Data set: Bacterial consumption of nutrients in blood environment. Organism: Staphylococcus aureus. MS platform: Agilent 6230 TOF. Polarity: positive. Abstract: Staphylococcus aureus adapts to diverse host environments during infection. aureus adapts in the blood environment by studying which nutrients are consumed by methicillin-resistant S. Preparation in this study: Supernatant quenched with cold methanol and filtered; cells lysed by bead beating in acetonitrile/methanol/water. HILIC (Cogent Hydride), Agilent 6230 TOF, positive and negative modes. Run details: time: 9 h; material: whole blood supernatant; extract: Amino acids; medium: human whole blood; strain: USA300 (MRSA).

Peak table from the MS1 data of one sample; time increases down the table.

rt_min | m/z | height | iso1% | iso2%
1.36 | 501.220 | 2.3e4 | - | -
1.36 | 284.164 | 2.0e4 | - | -
1.36 | 447.295 | 1.7e4 | - | -
1.36 | 406.332 | 1.6e4 | - | -
1.36 | 453.210 | 1.3e4 | - | -
1.37 | 358.169 | 3.3e4 | - | -
1.37 | 645.324 | 2.9e4 | - | -
1.37 | 303.172 | 2.3e4 | - | -
1.37 | 218.106 | 2.0e4 | - | -
1.37 | 81.988 | 1.8e4 | - | -
1.37 | 451.192 | 1.8e4 | - | -
1.37 | 140.082 | 1.5e4 | - | -
1.37 | 661.303 | 1.2e4 | - | -
1.39 | 252.175 | 3.7e4 | - | -
1.39 | 148.062 | 3.2e4 | - | -
1.39 | 879.641 | 3.1e4 | 65 | -
1.39 | 270.152 | 2.8e4 | - | -
1.39 | 165.145 | 2.3e4 | - | -
1.39 | 286.155 | 1.9e4 | - | -
1.39 | 328.187 | 1.8e4 | - | -
1.39 | 151.120 | 1.4e4 | - | -
1.39 | 99.002 | 1.2e4 | - | -
1.39 | 230.173 | 8.3e3 | - | -
1.39 | 616.145 | 7.8e3 | - | -
1.41 | 298.289 | 1.9e4 | - | -
1.41 | 181.144 | 1.8e4 | - | -
1.41 | 336.161 | 1.5e4 | - | -
1.41 | 558.291 | 1.3e4 | - | -
1.41 | 193.151 | 1.3e4 | - | -
1.41 | 358.270 | 8.8e3 | - | -
1.41 | 1085.469 | 8.5e3 | - | -
1.41 | 616.491 | 7.9e3 | - | -
1.42 | 215.131 | 2.2e4 | - | -
1.42 | 185.130 | 1.7e4 | - | -
1.42 | 536.312 | 1.4e4 | - | -
1.42 | 298.343 | 9.7e3 | - | -
1.42 | 235.204 | 6.7e3 | - | -
1.44 | 149.120 | 3.2e4 | - | -
1.44 | 161.134 | 3.1e4 | - | -
1.44 | 71.050 | 2.3e4 | - | -
1.44 | 314.176 | 1.7e4 | - | -
1.46 | 559.519 | 2.4e4 | 44 | -
1.46 | 90.061 | 2.3e4 | - | -
1.46 | 283.285 | 2.1e4 | - | -
1.46 | 489.214 | 1.6e4 | - | -
1.46 | 565.570 | 1.5e4 | - | -
1.46 | 280.265 | 1.3e4 | - | -
1.46 | 385.352 | 1.2e4 | - | -
1.46 | 518.351 | 1.1e4 | - | -
1.46 | 342.336 | 1.1e4 | - | -
1.46 | 86.062 | 1.0e4 | - | -
1.46 | 421.356 | 9.1e3 | - | -
1.46 | 407.337 | 8.8e3 | - | -
1.47 | 245.081 | 3.1e4 | - | -
1.47 | 199.181 | 2.6e4 | - | -
1.47 | 317.143 | 1.8e4 | - | -
1.47 | 694.721 | 1.7e4 | - | -
1.47 | 159.154 | 1.1e4 | - | -
1.47 | 242.111 | 1.1e4 | - | -
1.47 | 587.549 | 8.8e3 | - | -
1.47 | 92.071 | 8.5e3 | - | -
1.47 | 466.335 | 8.4e3 | - | -
1.47 | 207.164 | 8.4e3 | - | -
1.49 | 399.312 | 3.1e4 | - | -
1.49 | 236.121 | 2.6e4 | - | -
1.49 | 531.391 | 2.3e4 | - | -
1.49 | 216.197 | 2.1e4 | - | -
1.49 | 575.414 | 2.1e4 | - | -
1.49 | 385.213 | 1.7e4 | - | -
1.49 | 513.500 | 1.6e4 | - | -
1.49 | 76.046 | 1.5e4 | - | -
1.49 | 517.368 | 1.4e4 | - | -
1.49 | 256.176 | 1.1e4 | - | -
1.51 | 350.097 | 2.6e4 | - | -
1.51 | 487.362 | 2.6e4 | - | -
1.51 | 277.125 | 1.8e4 | - | -
1.51 | 218.153 | 1.7e4 | - | -
1.51 | 539.352 | 1.5e4 | - | -
1.51 | 570.455 | 1.5e4 | - | -
1.51 | 385.294 | 1.4e4 | - | -
1.51 | 561.401 | 1.3e4 | - | -
1.51 | 541.239 | 1.2e4 | - | -
1.51 | 444.337 | 1.2e4 | - | -
1.51 | 629.299 | 1.1e4 | - | -
1.51 | 540.335 | 1.1e4 | - | -
1.51 | 400.136 | 1.1e4 | - | -
1.51 | 614.146 | 1.0e4 | - | -
1.51 | 435.214 | 9.6e3 | - | -
1.51 | 453.217 | 9.4e3 | - | -
1.51 | 167.097 | 9.4e3 | - | -
1.51 | 580.315 | 8.5e3 | - | -
1.51 | 430.318 | 7.8e3 | - | -
1.52 | 243.140 | 3.8e4 | - | -
1.52 | 270.318 | 2.3e4 | - | -
1.52 | 364.191 | 2.2e4 | - | -
1.52 | 447.305 | 2.2e4 | - | -
1.52 | 486.115 | 2.0e4 | - | -
1.52 | 239.227 | 1.9e4 | - | -
1.52 | 369.426 | 1.8e4 | - | -
1.52 | 466.328 | 1.8e4 | - | -
1.52 | 619.440 | 1.7e4 | - | -
1.52 | 473.348 | 1.6e4 | - | -
1.52 | 406.216 | 1.5e4 | - | -
1.52 | 445.086 | 1.1e4 | - | -
1.52 | 501.377 | 1.1e4 | - | -
1.52 | 222.126 | 1.0e4 | - | -
1.52 | 443.235 | 1.0e4 | - | -
1.54 | 387.157 | 3.7e4 | - | -
1.54 | 331.213 | 3.6e4 | - | -
1.54 | 389.255 | 3.4e4 | - | -
1.54 | 342.209 | 3.3e4 | - | -
1.54 | 584.267 | 3.3e4 | - | -
1.54 | 452.377 | 2.4e4 | - | -
1.54 | 87.086 | 2.4e4 | - | -
1.54 | 300.294 | 2.3e4 | - | -
1.54 | 230.250 | 2.2e4 | - | -
1.54 | 298.348 | 2.2e4 | - | -
1.54 | 339.210 | 2.1e4 | - | -
1.54 | 583.260 | 2.1e4 | - | -
1.54 | 319.165 | 2.1e4 | - | -
1.54 | 314.308 | 2.1e4 | - | -
1.54 | 390.247 | 2.0e4 | - | -
1.54 | 310.980 | 2.0e4 | - | -
1.54 | 204.089 | 1.8e4 | - | -
1.54 | 304.301 | 1.8e4 | - | -
1.54 | 344.330 | 1.7e4 | - | -
1.54 | 413.050 | 1.6e4 | - | -
1.54 | 202.112 | 1.6e4 | - | -
1.54 | 228.269 | 1.6e4 | - | -
1.54 | 296.142 | 1.5e4 | - | -
1.54 | 493.021 | 1.4e4 | - | -
1.54 | 210.117 | 1.3e4 | - | -
1.54 | 514.303 | 1.3e4 | - | -
1.54 | 141.136 | 1.3e4 | - | -
1.54 | 142.115 | 1.3e4 | - | -
1.54 | 248.239 | 1.2e4 | - | -
1.54 | 430.051 | 1.2e4 | - | -
1.54 | 90.087 | 1.2e4 | - | -
1.54 | 596.377 | 1.2e4 | - | -
1.54 | 491.317 | 1.1e4 | - | -
1.54 | 380.162 | 1.0e4 | - | -
1.54 | 326.955 | 9.9e3 | - | -
1.54 | 140.109 | 7.7e3 | - | -
1.56 | 214.255 | 3.5e4 | - | -
1.56 | 490.321 | 2.9e4 | - | -
1.56 | 398.332 | 2.8e4 | - | -
1.56 | 182.191 | 2.3e4 | - | -
1.56 | 242.287 | 2.1e4 | - | -
1.56 | 288.289 | 1.9e4 | - | -
1.56 | 200.238 | 1.9e4 | - | -
1.56 | 230.114 | 1.8e4 | - | -
1.56 | 358.271 | 1.8e4 | - | -
1.56 | 312.365 | 1.8e4 | - | -
1.56 | 330.337 | 1.7e4 | - | -
1.56 | 446.334 | 1.7e4 | - | -
1.56 | 506.479 | 1.6e4 | - | -
1.56 | 144.173 | 1.4e4 | - | -
1.56 | 501.225 | 1.4e4 | - | -
1.56 | 133.960 | 1.4e4 | - | -
1.56 | 235.207 | 1.1e4 | - | -
1.56 | 439.255 | 9.1e3 | - | -
1.56 | 207.170 | 9.1e3 | - | -
1.56 | 138.092 | 8.6e3 | - | -
1.57 | 131.962 | 3.0e4 | - | -
1.57 | 190.054 | 2.9e4 | - | -
1.57 | 354.987 | 2.8e4 | - | -
1.57 | 175.074 | 2.8e4 | - | -
1.57 | 372.313 | 2.7e4 | - | -
1.57 | 176.041 | 2.7e4 | - | -
1.57 | 136.113 | 2.5e4 | - | -
1.57 | 270.151 | 2.4e4 | - | -
1.57 | 158.096 | 2.1e4 | - | -
1.57 | 181.142 | 1.8e4 | - | -
1.57 | 166.105 | 1.2e4 | - | -
1.57 | 242.118 | 1.2e4 | - | -
1.57 | 177.090 | 1.2e4 | - | -
1.57 | 256.092 | 9.6e3 | - | -
1.57 | 174.182 | 8.9e3 | - | -
1.57 | 401.193 | 8.7e3 | - | -
1.59 | 93.091 | 3.0e4 | - | -
1.59 | 302.308 | 1.9e4 | - | -
1.59 | 53.003 | 1.6e4 | - | -
1.59 | 711.095 | 1.5e4 | - | -
1.59 | 419.041 | 1.2e4 | - | -
1.59 | 140.070 | 9.9e3 | - | -
1.59 | 186.009 | 9.5e3 | - | -
1.59 | 299.074 | 8.1e3 | - | -
1.59 | 458.072 | 8.1e3 | - | -
1.59 | 512.140 | 7.6e3 | - | -
1.59 | 58.006 | 6.8e3 | - | -
1.61 | 823.220 | 3.7e4 | - | -
1.61 | 358.984 | 3.5e4 | - | -
1.61 | 767.157 | 3.3e4 | - | -
1.61 | 825.216 | 3.1e4 | 41 | 34
1.61 | 80.973 | 2.1e4 | - | -
1.61 | 151.127 | 1.3e4 | - | -
1.61 | 475.103 | 1.2e4 | - | -
1.61 | 199.062 | 1.0e4 | - | -
1.62 | 186.055 | 3.8e4 | - | -
1.62 | 200.074 | 3.2e4 | - | -
1.62 | 231.104 | 2.6e4 | - | -
1.62 | 70.066 | 2.5e4 | - | -
1.62 | 173.063 | 2.4e4 | - | -
1.62 | 360.981 | 2.1e4 | - | -
1.62 | 358.157 | 2.1e4 | - | -
1.62 | 174.147 | 2.0e4 | - | -
1.62 | 330.171 | 1.7e4 | - | -
1.62 | 156.118 | 1.7e4 | - | -
1.62 | 879.283 | 1.3e4 | - | -
1.62 | 536.310 | 1.1e4 | - | -
1.62 | 798.333 | 8.8e3 | - | -
1.62 | 319.244 | 8.7e3 | - | -
1.62 | 413.327 | 7.7e3 | - | -
1.62 | 569.303 | 7.1e3 | - | -
1.64 | 238.157 | 3.8e4 | - | -
1.64 | 227.177 | 3.7e4 | - | -
1.64 | 458.376 | 1.5e4 | - | -
1.64 | 881.278 | 1.3e4 | - | -
1.64 | 92.071 | 9.1e3 | - | -
1.64 | 392.284 | 8.8e3 | - | -
1.66 | 134.083 | 3.4e4 | - | -
1.66 | 87.055 | 3.3e4 | - | -
1.66 | 769.155 | 3.0e4 | 36 | 32
1.66 | 274.276 | 2.1e4 | - | -
1.66 | 429.324 | 1.7e4 | - | -
1.66 | 357.076 | 1.4e4 | - | -
1.66 | 768.160 | 1.3e4 | - | -
1.66 | 713.092 | 1.3e4 | - | -
1.66 | 469.118 | 9.7e3 | - | -
1.66 | 619.434 | 8.7e3 | - | -
1.66 | 379.055 | 8.7e3 | - | -
1.66 | 590.466 | 8.6e3 | - | -
1.66 | 237.150 | 7.8e3 | - | -
1.66 | 355.987 | 7.6e3 | - | -
1.66 | 388.259 | 7.5e3 | - | -
1.66 | 561.399 | 7.1e3 | - | -
1.67 | 532.395 | 1.7e4 | - | -
1.67 | 824.224 | 1.5e4 | - | -
1.67 | 305.163 | 1.5e4 | - | -
1.67 | 462.217 | 1.2e4 | - | -
1.67 | 517.245 | 1.2e4 | - | -
1.67 | 356.266 | 1.0e4 | - | -
1.67 | 546.295 | 9.2e3 | - | -
1.67 | 475.162 | 8.5e3 | - | -
1.67 | 377.188 | 8.1e3 | - | -
1.67 | 296.146 | 7.5e3 | - | -
1.69 | 215.176 | 3.2e4 | - | -
1.69 | 171.042 | 2.9e4 | - | -
1.69 | 303.127 | 1.9e4 | - | -
1.69 | 317.141 | 1.7e4 | - | -
1.69 | 485.259 | 1.6e4 | - | -
1.69 | 448.254 | 1.6e4 | - | -
1.69 | 467.125 | 1.4e4 | - | -
1.69 | 206.139 | 1.3e4 | - | -
1.69 | 503.168 | 1.3e4 | - | -
1.69 | 440.244 | 1.1e4 | - | -
1.69 | 293.118 | 1.1e4 | - | -
1.69 | 460.322 | 1.0e4 | - | -
1.69 | 344.213 | 9.1e3 | - | -
1.69 | 472.198 | 8.7e3 | - | -
1.69 | 470.111 | 8.6e3 | - | -
1.69 | 486.248 | 8.3e3 | - | -
1.69 | 289.152 | 7.8e3 | - | -
1.69 | 539.342 | 7.8e3 | - | -
1.69 | 293.176 | 7.1e3 | - | -
1.69 | 263.182 | 6.6e3 | - | -
1.71 | 468.112 | 3.1e4 | - | -
1.71 | 297.062 | 2.7e4 | - | -
1.71 | 175.072 | 2.6e4 | - | -
1.71 | 412.050 | 2.4e4 | - | -
1.71 | 210.065 | 2.4e4 | - | -
1.71 | 477.200 | 2.1e4 | 40 | -
1.71 | 112.999 | 2.0e4 | - | -
1.71 | 365.170 | 1.5e4 | 40 | -
1.71 | 439.258 | 1.4e4 | - | -
1.71 | 137.109 | 1.1e4 | - | -
1.71 | 445.179 | 1.1e4 | - | -
1.71 | 459.186 | 1.1e4 | - | -
1.71 | 343.057 | 1.1e4 | - | -
1.71 | 353.989 | 8.7e3 | - | -
1.71 | 429.214 | 8.2e3 | - | -
1.71 | 635.244 | 7.8e3 | - | -
1.71 | 340.346 | 7.6e3 | - | -
1.71 | 493.175 | 7.3e3 | - | -
1.71 | 588.273 | 7.0e3 | - | -
1.71 | 153.044 | 7.0e3 | - | -
1.71 | 415.188 | 6.7e3 | - | -
1.72 | 274.097 | 2.7e4 | - | -
1.72 | 337.069 | 2.0e4 | - | -
1.72 | 408.181 | 1.8e4 | - | -
1.72 | 399.249 | 1.7e4 | - | -
1.72 | 356.146 | 1.5e4 | - | -
1.72 | 299.066 | 1.3e4 | - | -
1.72 | 397.225 | 9.7e3 | - | -
1.72 | 275.120 | 8.6e3 | - | -
1.72 | 412.181 | 7.7e3 | - | -
1.72 | 512.417 | 7.1e3 | - | -
1.72 | 496.414 | 6.7e3 | - | -
1.74 | 1087.008 | 9.7e3 | - | -
1.76 | 575.400 | 6.9e3 | - | -
1.77 | 81.021 | 2.9e4 | - | -
1.77 | 358.141 | 2.5e4 | - | -
1.77 | 453.200 | 1.6e4 | - | -
1.77 | 614.137 | 1.5e4 | - | -
1.77 | 795.423 | 1.4e4 | 44 | -
1.77 | 478.281 | 1.3e4 | - | -
1.77 | 520.433 | 1.1e4 | - | -
1.77 | 462.206 | 1.0e4 | - | -
1.77 | 506.471 | 8.4e3 | - | -
1.77 | 457.340 | 8.4e3 | - | -
1.77 | 473.342 | 8.0e3 | - | -
1.77 | 468.382 | 7.7e3 | - | -
1.77 | 483.264 | 7.6e3 | - | -
1.77 | 402.187 | 7.4e3 | - | -
1.77 | 214.243 | 7.3e3 | - | -
1.79 | 134.106 | 3.7e4 | - | -
1.79 | 294.199 | 3.5e4 | 25 | -
1.79 | 399.118 | 3.2e4 | 24 | -
1.79 | 776.345 | 3.0e4 | 44 | 16
1.79 | 538.332 | 2.9e4 | 34 | 35
1.79 | 394.345 | 2.5e4 | 28 | -
1.79 | 482.269 | 2.2e4 | - | -
1.79 | 328.277 | 2.0e4 | - | -
1.79 | 520.339 | 1.6e4 | - | -
1.79 | 446.196 | 1.6e4 | - | -
1.79 | 482.399 | 1.5e4 | - | -
1.79 | 458.372 | 1.5e4 | - | -
1.79 | 322.173 | 1.4e4 | - | -
1.79 | 526.427 | 1.3e4 | - | -
1.79 | 178.117 | 1.2e4 | - | -
1.79 | 556.264 | 1.0e4 | - | -
1.79 | 240.086 | 8.7e3 | - | -
1.79 | 380.330 | 8.6e3 | - | -
1.79 | 546.284 | 8.1e3 | - | -
1.79 | 176.132 | 7.8e3 | - | -
1.79 | 512.412 | 7.5e3 | - | -
1.79 | 454.213 | 6.7e3 | - | -
1.81 | 568.298 | 2.0e4 | - | -
1.81 | 584.260 | 1.8e4 | - | -
1.81 | 424.347 | 1.4e4 | - | -
1.82 | 276.127 | 3.1e4 | - | -
1.82 | 411.175 | 2.7e4 | - | -
1.82 | 496.297 | 2.0e4 | - | -
1.82 | 448.245 | 1.8e4 | - | -
1.82 | 365.160 | 1.6e4 | - | -
1.82 | 199.096 | 1.4e4 | - | -
1.82 | 194.104 | 1.4e4 | - | -
1.82 | 435.199 | 9.3e3 | - | -
1.82 | 226.171 | 9.3e3 | - | -
1.82 | 555.180 | 9.3e3 | - | -
1.82 | 478.197 | 8.5e3 | - | -
1.82 | 580.308 | 8.1e3 | - | -
1.82 | 441.127 | 7.8e3 | - | -
1.82 | 440.228 | 7.7e3 | - | -
1.82 | 569.295 | 7.3e3 | - | -
1.82 | 381.202 | 7.2e3 | - | -
1.82 | 336.313 | 7.0e3 | - | -
1.84 | 384.340 | 2.8e4 | - | -
1.84 | 443.329 | 2.5e4 | 29 | -
1.84 | 430.237 | 1.3e4 | - | -
1.84 | 310.195 | 8.7e3 | - | -
1.84 | 385.339 | 8.5e3 | - | -
1.84 | 578.382 | 8.3e3 | - | -
1.86 | 519.329 | 3.1e4 | - | -
1.86 | 357.160 | 8.8e3 | - | -
1.86 | 811.130 | 6.9e3 | - | -
1.87 | 592.114 | 2.4e4 | - | -
1.87 | 614.129 | 2.1e4 | - | -
1.87 | 458.378 | 1.4e4 | - | -
1.87 | 871.264 | 1.4e4 | 38 | -
1.87 | 849.288 | 1.3e4 | 44 | -
1.87 | 561.225 | 9.0e3 | - | -
1.89 | 553.182 | 1.5e4 | - | -
1.89 | 616.132 | 1.3e4 | 38 | -
1.89 | 854.310 | 8.1e3 | - | -
1.89 | 724.501 | 6.9e3 | - | -
1.91 | 471.104 | 3.4e4 | - | -
1.91 | 674.229 | 1.9e4 | 30 | -
1.91 | 148.097 | 1.7e4 | - | -
1.91 | 460.331 | 1.4e4 | - | -
1.91 | 429.321 | 9.6e3 | - | -
1.92 | 657.273 | 2.7e4 | 33 | -
1.92 | 352.115 | 2.1e4 | - | -
1.92 | 909.417 | 1.3e4 | 46 | -
1.92 | 271.100 | 1.1e4 | - | -
1.92 | 371.200 | 1.0e4 | - | -
1.92 | 411.053 | 8.0e3 | - | -
1.94 | 489.208 | 2.0e4 | - | -
1.96 | 679.252 | 7.0e3 | - | -
1.97 | 352.106 | 1.8e4 | - | -
1.97 | 723.487 | 1.1e4 | - | -
1.97 | 453.200 | 1.0e4 | - | -
1.97 | 615.136 | 6.6e3 | - | -
1.99 | 244.082 | 2.7e4 | - | -
1.99 | 199.097 | 2.7e4 | - | -
1.99 | 354.113 | 2.2e4 | - | -
1.99 | 427.198 | 1.8e4 | 30 | -
1.99 | 228.185 | 1.6e4 | - | -
1.99 | 645.563 | 1.4e4 | 39 | -
1.99 | 399.238 | 1.4e4 | - | -
